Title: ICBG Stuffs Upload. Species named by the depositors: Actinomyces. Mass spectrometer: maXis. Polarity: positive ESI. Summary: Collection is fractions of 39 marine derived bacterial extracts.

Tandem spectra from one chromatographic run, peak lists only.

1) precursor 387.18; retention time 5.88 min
105.07|100 287.90|23 119.05|22 289.36|20 320.33|19 72.85|18 106.09|18 330.39|18 99.05|16 276.19|16 282.86|16 366.84|16 121.06|15 93.08|15 103.06|15 67.98|14 120.05|14 387.26|13

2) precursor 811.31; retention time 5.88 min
425.13|100 426.14|21 84.89|16 672.72|16 755.43|15 142.52|14 623.19|13 734.98|12 207.49|12 266.96|12 320.17|11 722.67|11 409.80|10 426.20|10 487.77|10 729.31|9 427.15|9 410.20|8

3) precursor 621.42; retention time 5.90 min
621.42|100 205.78|22 409.17|22 513.32|18 368.21|16 575.99|16 140.99|16 246.14|16 391.19|16 410.18|16 529.79|16 575.18|15 447.27|15 496.81|15 428.86|15 474.27|14 580.31|14 175.62|13

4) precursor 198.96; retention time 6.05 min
174.97|100 120.95|83 140.96|76 138.97|57 138.95|52 63.76|49 62.71|44 109.07|44 114.09|43 171.97|42 142.93|41 61.21|38 139.98|38 125.92|38 143.02|36 122.95|35 145.96|34 148.99|33

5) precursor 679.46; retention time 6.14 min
679.46|100 131.08|33 411.95|33 616.86|33 663.67|33 624.41|33 132.82|32 102.07|31 224.12|30 459.32|30 661.66|30 247.09|27 322.91|27 433.24|27 66.32|24 448.82|24 485.28|24 133.08|24

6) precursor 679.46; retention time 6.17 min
679.47|100 133.09|58 418.98|48 131.09|40 574.04|40 383.56|39 272.08|38 401.88|37 105.09|35 543.81|34 103.99|32 237.13|31 239.15|31 452.60|30 541.35|29 637.89|29 414.22|28 412.22|28

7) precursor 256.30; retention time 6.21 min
198.92|100 256.30|60 72.18|44 176.98|36 48.27|35 152.08|34 234.95|33 236.95|33 109.36|31 89.18|31 146.08|31 216.94|31 172.41|29 199.91|29 185.90|27 167.92|23 174.99|23 256.34|23

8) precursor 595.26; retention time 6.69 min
595.26|100 235.10|55 377.21|42 270.97|38 319.19|38 133.84|37 293.19|35 195.13|35 149.02|33 321.15|33 502.86|33 253.12|31 322.16|31 549.24|30 275.10|29 595.37|29 235.17|28 405.23|28

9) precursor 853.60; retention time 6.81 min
853.58|100 657.21|33 609.52|27 330.90|23 226.95|21 225.65|20 534.79|20 632.43|20 600.22|20 641.79|19 381.09|19 572.74|18 649.70|18 702.44|18 775.62|18 592.32|17 503.76|17 773.07|16

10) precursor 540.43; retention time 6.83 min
283.26|100 340.32|62 284.26|38 341.33|31 102.09|25 123.12|20 111.54|17 244.97|16 122.10|16 342.33|15 60.24|15 95.09|15 113.06|15 102.11|14 203.06|14 320.93|14 55.50|13 247.93|13

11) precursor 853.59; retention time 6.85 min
853.59|100 707.08|68 520.26|58 312.89|56 158.97|54 491.51|52 277.01|50 853.52|49 675.99|48 299.26|47 120.98|45 607.07|43 669.22|43 438.20|42 626.81|42 676.89|41 301.16|40 372.89|38

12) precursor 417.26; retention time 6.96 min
146.98|100 203.05|86 108.10|75 369.77|58 342.99|54 302.39|53 321.16|49 284.98|46 300.91|45 214.93|40 289.22|40 223.98|39 300.88|39 313.22|39 302.88|38 271.02|37 417.35|34 263.16|31

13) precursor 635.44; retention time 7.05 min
635.44|100 277.14|31 633.35|30 144.08|28 289.93|27 386.96|25 255.35|25 226.95|24 322.86|24 404.86|24 391.25|23 449.28|23 124.03|22 349.15|22 482.78|22 230.92|22 140.96|21 384.27|21

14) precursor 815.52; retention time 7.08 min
815.52|100 371.18|40 812.21|35 812.59|34 413.84|31 450.09|31 639.25|31 135.13|30 200.11|29 567.30|28 603.76|28 672.31|28 375.19|28 451.90|28 430.87|27 501.23|27 815.91|26 813.32|26

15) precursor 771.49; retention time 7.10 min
771.49|100 558.50|16 674.12|15 771.63|14 398.86|13 412.88|13 64.63|13 667.78|12 549.25|12 488.81|11 750.28|11 429.30|11 424.15|11 158.96|10 671.50|10 463.25|10 513.44|10 483.39|10

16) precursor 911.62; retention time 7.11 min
911.62|100 704.88|56 612.88|48 549.02|46 727.65|46 570.28|40 725.67|38 279.12|37 639.38|36 605.74|35 674.24|35 875.98|35 806.00|33 575.98|29 750.16|29 752.70|29 54.79|29 911.54|29

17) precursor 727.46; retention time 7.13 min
727.46|100 169.08|23 352.24|11 491.27|11 199.10|11 315.18|10 629.56|10 479.37|10 625.38|10 333.24|9 397.84|9 249.11|9 355.14|9 558.27|9 128.96|9 559.23|9 333.13|8 385.18|8

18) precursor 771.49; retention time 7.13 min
771.48|100 226.95|35 158.95|28 301.15|25 589.35|24 534.98|23 534.36|22 443.23|21 444.82|21 501.34|21 127.03|21 200.95|21 564.75|20 703.39|20 172.03|19 497.33|19 122.27|19 493.38|18

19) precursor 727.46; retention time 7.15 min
727.46|100 231.14|18 511.97|18 115.08|17 244.12|16 589.33|16 627.70|16 141.94|16 198.90|16 391.84|15 274.15|15 602.31|15 227.13|15 371.17|15 523.73|14 727.65|14 68.85|14 375.19|14

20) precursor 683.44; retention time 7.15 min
683.44|100 597.33|15 419.22|11 434.05|11 185.12|10 306.11|9 585.90|9 641.72|9 375.19|8 235.13|8 227.13|8 183.11|8 199.09|8 288.18|8 581.88|8 228.14|8 680.43|8 557.29|7

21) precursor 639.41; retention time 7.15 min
639.40|100 363.03|52 567.32|37 285.16|34 128.95|32 172.06|32 193.08|31 364.28|31 245.16|30 391.19|29 393.79|29 477.35|29 374.87|28 619.39|26 301.14|26 306.88|26 341.11|26 371.17|24

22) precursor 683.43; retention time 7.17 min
683.43|100 470.79|15 92.50|14 183.10|14 597.31|14 273.15|13 354.11|13 175.95|12 216.10|12 369.34|12 436.81|11 175.02|11 421.23|11 488.84|11 679.95|11 101.59|10 155.07|10 186.09|10

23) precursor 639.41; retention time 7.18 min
639.41|100 391.19|19 553.29|19 199.09|18 232.91|17 369.17|17 155.06|15 357.70|15 357.84|14 549.34|14 181.12|14 250.11|14 359.05|14 199.11|13 606.50|13 551.65|13 626.41|13 610.85|13

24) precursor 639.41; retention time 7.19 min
639.40|100 553.30|24 639.51|11 286.87|9 333.15|9 271.15|8 331.18|8 183.17|8 188.10|8 633.25|8 128.95|8 153.63|8 419.23|8 324.89|8 526.16|8 117.09|7 363.20|7 391.24|7

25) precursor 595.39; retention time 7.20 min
595.38|100 243.12|17 509.28|15 591.90|15 595.44|13 415.87|12 595.46|12 343.21|11 528.18|11 288.21|10 510.27|10 259.98|10 199.10|10 347.17|10 419.33|10 469.25|10 470.24|10 401.27|9

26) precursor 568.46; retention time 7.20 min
368.35|100 158.96|65 369.36|52 412.87|44 103.09|42 344.54|38 123.12|37 357.78|36 124.12|35 102.09|33 226.98|33 413.26|33 235.13|32 312.31|32 311.29|30 455.21|29 312.29|28 311.35|28

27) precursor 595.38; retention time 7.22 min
595.38|100 215.09|16 277.16|14 563.36|13 322.25|12 184.74|11 247.17|10 595.31|10 591.90|10 595.50|10 200.10|10 227.13|10 253.06|10 255.02|9 260.20|9 469.23|9 171.07|8 280.16|8

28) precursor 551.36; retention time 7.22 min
551.36|100 465.24|20 156.08|17 194.10|17 306.20|16 303.14|16 549.36|14 199.09|14 379.25|14 259.12|13 409.16|12 57.08|12 294.36|12 347.19|12 351.18|12 409.90|12 221.12|12 338.87|12

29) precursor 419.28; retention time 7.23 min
419.28|100 209.05|43 405.23|37 146.98|35 301.18|34 325.87|34 120.00|33 288.86|33 68.40|33 331.21|33 178.01|32 358.61|32 314.21|31 259.82|29 284.89|29 160.77|28 163.07|28 350.87|27

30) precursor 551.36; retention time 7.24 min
551.35|100 215.09|23 171.06|19 465.24|19 186.09|14 243.13|11 425.21|10 155.07|10 521.32|10 466.25|9 111.04|9 303.15|9 468.25|9 350.89|9 218.08|9 425.24|9 152.52|9 287.14|8

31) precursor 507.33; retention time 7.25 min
507.33|100 468.25|18 360.26|14 421.21|14 327.14|13 142.06|13 342.86|13 384.20|13 326.90|12 435.22|12 446.25|12 436.22|11 155.09|11 259.11|11 381.17|11 461.25|10 507.40|10 137.20|9

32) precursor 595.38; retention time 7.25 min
595.38|100 344.91|27 595.46|26 495.68|25 222.91|24 273.13|23 323.18|23 262.11|22 569.82|21 243.13|20 331.90|20 364.85|17 443.79|17 547.35|17 167.06|16 384.17|16 593.20|16 595.50|16

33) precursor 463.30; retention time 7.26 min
463.30|100 151.10|30 116.60|27 240.99|24 336.15|23 399.29|23 199.09|22 389.25|22 161.07|21 97.98|20 141.05|20 447.35|20 247.17|20 142.08|20 272.89|20 383.16|19 378.20|19 463.23|19

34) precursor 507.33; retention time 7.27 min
507.33|100 421.22|17 171.06|16 237.14|10 55.30|10 142.06|9 381.19|9 474.77|8 111.05|8 475.19|8 186.97|8 287.15|8 322.35|8 475.30|7 156.07|7 235.85|7 112.05|7 369.88|7

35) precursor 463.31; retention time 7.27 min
463.30|100 337.15|13 389.66|10 111.04|9 183.03|9 402.34|9 437.18|8 199.09|8 127.04|8 155.07|7 411.07|7 156.08|7 215.08|7 452.27|7 307.22|7 145.04|7 345.80|6 142.06|6

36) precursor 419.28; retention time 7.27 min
419.28|100 171.08|18 293.13|18 359.23|18 200.92|17 212.34|16 417.26|15 303.88|14 218.93|14 259.88|14 222.91|12 294.15|11 309.12|11 283.48|11 209.12|11 100.64|10 142.06|9 240.88|9

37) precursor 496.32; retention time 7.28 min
396.81|100 193.08|70 496.39|70 297.17|69 272.14|62 496.43|61 496.33|59 210.08|54 367.21|54 376.86|54 336.86|50 136.07|46 143.12|46 493.32|46 205.16|45 310.14|43 494.31|41 256.89|39

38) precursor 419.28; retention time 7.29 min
419.28|100 293.14|19 333.16|10 96.28|6 127.04|5 418.97|5 333.19|5 271.23|5 380.17|5 143.07|5 171.07|5 142.06|4 222.92|4 199.10|4 105.04|4 109.10|4 155.06|4 419.35|4

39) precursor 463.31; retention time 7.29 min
463.30|100 127.04|18 170.09|12 86.38|12 377.19|12 171.07|11 201.10|11 297.04|11 337.16|11 69.11|10 425.21|10 152.87|10 399.17|10 227.13|9 243.03|9 144.16|9 159.98|9 214.78|9

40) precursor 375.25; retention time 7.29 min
375.25|100 248.10|18 157.06|15 106.62|14 249.11|13 181.14|13 204.28|12 336.17|12 289.15|11 150.93|10 278.58|8 205.12|8 375.01|8 271.43|7 228.26|5

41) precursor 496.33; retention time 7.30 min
158.96|100 496.32|56 213.11|30 184.88|28 135.00|25 300.97|25 388.14|25 226.95|23 82.50|21 493.26|21 74.09|20 373.86|19 377.15|17 493.34|16 361.19|15 338.85|12 334.87|12 496.65|10

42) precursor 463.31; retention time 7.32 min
463.30|100 128.71|19 402.28|18 160.00|17 337.17|16 156.09|16 378.21|16 463.39|16 240.91|15 195.10|15 237.10|15 130.10|14 350.27|14 249.18|13 349.28|13 460.48|13 460.33|13 180.99|12

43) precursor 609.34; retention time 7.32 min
609.35|100 266.07|28 158.96|27 606.81|26 305.20|25 220.93|24 275.12|23 365.85|23 375.24|22 588.87|22 138.09|21 310.32|21 347.84|21 274.89|21 333.27|21 219.18|20 440.20|20 449.20|19

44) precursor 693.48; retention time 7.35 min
693.48|100 693.54|35 220.93|21 561.22|19 149.13|19 427.34|19 175.08|18 225.02|17 387.23|17 503.92|17 216.93|17 515.78|17 436.82|16 441.29|16 653.75|16 689.77|16 691.38|16 153.06|15

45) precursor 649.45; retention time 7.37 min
649.45|100 129.09|28 194.95|25 330.89|25 281.14|23 501.32|23 649.56|21 213.13|21 197.09|19 307.23|19 295.85|18 308.91|18 287.14|18 466.80|18 482.24|18 647.68|17 181.08|17 420.23|17

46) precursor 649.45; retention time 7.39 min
649.45|100 67.80|19 158.96|17 277.20|16 362.27|16 496.86|16 575.96|16 191.38|16 217.10|16 643.59|16 321.12|15 504.20|15 606.78|14 174.03|13 222.90|13 547.34|13 555.05|13 370.89|13

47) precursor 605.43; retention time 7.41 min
605.42|100 373.59|29 261.15|26 268.07|25 331.26|24 389.24|24 289.68|23 158.97|23 128.95|22 285.22|22 52.87|22 518.86|22 438.32|21 146.36|20 342.88|20 419.23|20 602.23|19 347.19|18

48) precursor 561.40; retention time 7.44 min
561.39|100 559.44|20 128.87|16 477.53|16 559.33|14 111.62|14 383.29|13 473.36|13 404.94|13 112.03|12 275.17|12 458.20|12 545.38|12 115.43|12 222.91|12 123.08|11 241.92|11 400.44|11

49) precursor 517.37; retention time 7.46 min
517.37|100 123.12|16 235.14|15 238.28|14 312.98|14 240.15|14 331.03|13 195.00|12 349.16|12 447.32|12 162.02|12 411.61|11 194.05|11 514.16|10 235.06|10 330.17|10 403.84|9 343.16|9

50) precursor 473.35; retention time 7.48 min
473.34|100 135.03|13 438.74|13 373.31|12 60.12|12 387.15|11 437.36|10 172.12|10 386.30|10 163.95|9 351.15|9 223.09|9 391.27|9 185.15|9 206.90|9 457.31|9 297.76|8 351.65|8

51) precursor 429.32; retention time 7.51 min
429.32|100 394.60|22 226.95|20 347.24|20 158.96|18 190.09|16 293.14|15 197.11|15 201.26|15 249.11|14 311.31|14 239.88|13 373.23|13 322.88|13 304.07|12 185.09|11 429.25|11 216.37|10

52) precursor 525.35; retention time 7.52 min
525.35|100 503.95|29 459.40|24 525.41|23 137.06|22 84.26|22 452.28|19 525.29|19 403.25|16 467.31|16 339.17|15 184.89|15 210.12|15 368.79|15 321.17|14 435.37|14 294.95|13 523.69|13

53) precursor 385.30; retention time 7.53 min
385.29|100 184.89|14 330.17|14 183.91|13 84.49|12 133.10|12 116.07|11 316.20|11 379.73|11 251.13|11 336.23|11 242.92|9 259.04|9 207.17|9 213.07|8 227.03|7 382.44|7 179.10|6

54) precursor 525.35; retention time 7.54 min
525.36|100 81.77|17 297.25|14 209.65|13 295.73|13 250.94|13 332.01|13 525.63|12 361.28|12 288.99|11 522.83|11 210.12|11 276.92|11 364.75|10 255.15|10 457.29|10 193.08|10 275.10|10

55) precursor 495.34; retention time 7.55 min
495.34|100 191.05|23 495.45|22 338.79|22 357.14|22 158.97|20 362.28|20 220.94|20 453.37|20 477.33|20 480.35|20 81.83|19 116.18|19 182.42|18 263.91|18 360.85|18 251.12|18 123.52|17

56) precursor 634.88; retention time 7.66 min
226.95|100 158.97|47 134.67|37 634.93|34 135.08|30 331.90|30 598.41|29 72.95|28 587.36|28 511.35|27 324.19|27 568.70|27 61.64|26 226.23|26 230.92|26 370.88|26 485.39|25 253.09|24

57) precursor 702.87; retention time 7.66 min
226.95|100 158.96|47 496.47|27 380.73|25 445.26|24 203.45|22 177.13|22 349.16|22 613.46|22 700.57|21 306.21|20 537.39|20 447.70|20 699.97|19 158.88|19 195.06|19 359.23|19 703.11|19

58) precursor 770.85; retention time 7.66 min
226.95|100 602.26|23 264.70|22 275.27|20 83.30|19 468.31|19 454.34|18 158.98|18 83.40|17 331.24|17 443.22|17 561.29|17 664.89|17 83.78|16 227.95|16 447.30|16 585.32|16 375.20|16

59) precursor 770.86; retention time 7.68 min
226.95|100 767.93|37 452.58|36 767.62|35 360.31|31 294.94|31 145.09|30 226.86|29 338.06|29 420.87|29 362.93|28 404.30|28 453.25|28 573.55|28 646.90|27 571.75|27 288.92|26 492.27|26

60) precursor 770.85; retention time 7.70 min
226.95|100 158.96|43 703.48|22 389.21|21 769.16|21 303.04|21 362.93|21 767.73|19 205.08|18 479.76|17 371.17|17 408.87|17 514.31|17 701.45|16 277.14|16 288.91|16 417.39|16 174.94|16

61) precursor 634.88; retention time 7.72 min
158.96|100 226.95|96 109.10|29 330.89|26 90.98|26 363.20|24 631.58|24 521.29|23 540.33|22 61.37|22 165.09|22 223.12|22 335.20|21 420.85|21 306.13|21 261.11|20 437.24|20 181.94|20

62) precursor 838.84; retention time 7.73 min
158.96|100 226.95|46 96.64|38 226.53|35 226.51|34 760.87|33 200.52|33 294.95|31 838.59|31 277.14|29 409.29|29 455.28|29 688.41|29 610.51|28 430.91|28 117.31|26 592.77|26 327.16|24

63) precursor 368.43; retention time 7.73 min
368.43|100 368.58|19 145.01|19 203.15|17 343.95|17 221.26|14 359.05|13 368.47|13 225.48|11 230.12|11 279.18|8 149.01|6 324.32|6

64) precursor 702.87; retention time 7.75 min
226.95|100 158.97|91 222.87|32 294.99|27 700.47|25 665.94|24 137.06|24 153.95|24 239.09|24 333.27|23 74.52|23 371.15|23 700.97|23 303.15|22 469.44|22 146.29|22 277.13|22 502.11|22

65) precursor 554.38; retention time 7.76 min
554.37|100 117.09|38 554.42|29 357.19|24 554.28|24 69.30|21 128.95|21 357.14|21 158.97|20 381.23|20 333.27|20 510.85|20 554.66|20 437.28|19 505.31|19 226.98|18 272.20|18 330.89|18

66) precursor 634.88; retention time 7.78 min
158.96|100 226.95|88 634.93|32 67.53|29 156.03|28 180.11|28 125.13|24 191.14|24 253.12|24 277.17|23 362.92|23 598.40|23 599.39|23 295.10|23 634.88|23 149.89|22 336.17|22 598.88|22

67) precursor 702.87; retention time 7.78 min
226.95|100 158.96|54 369.18|32 700.92|31 136.63|30 651.43|29 265.13|29 362.92|29 571.46|29 637.40|28 113.37|27 116.44|27 362.97|26 587.49|26 66.07|26 315.17|26 644.53|26 223.37|24

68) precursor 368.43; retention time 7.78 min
368.43|100 123.08|14 135.98|14 164.24|14 165.09|14 199.05|13 257.03|13 47.32|12 366.49|12 184.90|12 274.24|12 191.08|11 204.43|10 280.25|5

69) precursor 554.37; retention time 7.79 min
554.37|100 371.37|22 554.46|20 111.01|20 395.26|18 551.29|17 241.00|15 297.14|15 312.91|15 108.31|14 135.00|14 247.09|14 355.11|14 363.32|14 520.80|14 132.98|13 518.34|13 537.35|12

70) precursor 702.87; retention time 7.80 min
226.95|100 158.97|26 637.41|22 227.95|21 279.15|20 495.23|20 403.82|19 640.47|17 50.64|17 223.14|17 367.21|17 183.92|16 261.13|16 434.87|16 496.80|16 376.27|15 159.97|15 353.05|15

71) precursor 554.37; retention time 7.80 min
554.37|100 416.24|21 554.08|21 117.10|20 183.06|20 221.10|17 420.30|17 238.92|16 226.95|15 430.30|15 551.82|15 258.16|15 554.21|15 298.25|14 323.19|14 354.20|14 429.25|12 552.29|12

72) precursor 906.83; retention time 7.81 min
226.95|100 294.93|54 362.93|48 139.08|42 62.74|40 141.30|39 369.59|39 511.40|39 463.33|38 359.22|34 904.48|34 226.99|33 498.89|33 668.12|33 773.65|33 90.64|32 158.96|32 365.13|32

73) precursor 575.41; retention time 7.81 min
575.41|100 220.04|34 556.34|33 543.36|31 305.97|31 489.40|29 378.80|27 340.86|26 249.14|26 534.33|25 372.17|25 386.47|25 265.18|24 327.81|24 573.37|24 317.92|24 504.33|24 82.54|23

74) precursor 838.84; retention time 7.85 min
226.95|100 362.93|31 111.30|19 622.03|19 159.97|18 363.96|18 836.56|18 277.72|17 294.93|17 639.04|17 135.91|16 349.21|16 158.96|16 184.89|16 277.17|16 533.47|16 358.90|15 55.17|15
